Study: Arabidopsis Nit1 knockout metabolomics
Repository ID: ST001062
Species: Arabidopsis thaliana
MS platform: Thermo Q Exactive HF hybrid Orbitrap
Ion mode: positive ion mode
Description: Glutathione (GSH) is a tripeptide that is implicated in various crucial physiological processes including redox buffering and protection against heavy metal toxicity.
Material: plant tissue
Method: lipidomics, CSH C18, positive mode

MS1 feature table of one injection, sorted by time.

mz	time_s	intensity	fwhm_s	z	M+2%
584.4216	211	8.9e5	3	-	-
383.3313	211	7.8e5	2	-	-
810.5283	211	6.0e5	2	1	-
877.4883	211	5.7e5	3	1	-
417.3160	211	4.0e5	2	-	-
557.4208	211	3.7e6	2	1	7
783.5656	211	3.1e6	2	1	13
335.2584	211	3.0e6	2	1	-
337.2741	211	2.3e6	2	1	-
765.4719	211	2.2e6	2	1	-
304.2638	211	2.1e6	2	1	-
306.2794	211	2.1e6	2	1	-
755.5361	211	1.8e6	2	1	-
787.4537	211	1.7e6	2	1	16
720.4983	211	1.5e6	2	1	-
794.5348	211	1.1e6	3	1	-
377.2844	211	1.0e6	3	1	-
806.5350	211	1.0e6	4	1	-
763.5155	211	8.9e5	3	-	-
298.3108	211	8.0e5	2	-	-
307.2272	211	7.5e5	2	-	-
800.5808	211	6.5e5	5	1	-
816.5382	211	6.4e5	3	1	-
505.3902	211	5.9e5	2	2	-
688.5004	211	5.0e5	2	-	-
427.7814	211	3.6e5	2	2	-
184.1219	211	3.4e5	2	-	-
429.7968	211	3.4e5	2	-	-
184.6236	211	3.4e5	2	-	-
441.3345	211	3.3e5	3	-	-
832.5711	211	1.9e6	2	1	-
757.4296	211	4.9e5	2	-	-
776.4585	211	3.4e5	2	-	-
141.0006	212	3.2e6	6	-	-
312.3264	212	4.2e5	2	-	-
813.5131	212	1.5e6	3	1	17
415.3576	212	1.1e6	3	1	-
214.1019	212	9.8e5	5	-	-
368.4257	212	6.4e5	3	1	-
301.1413	213	2.6e6	2	1	-
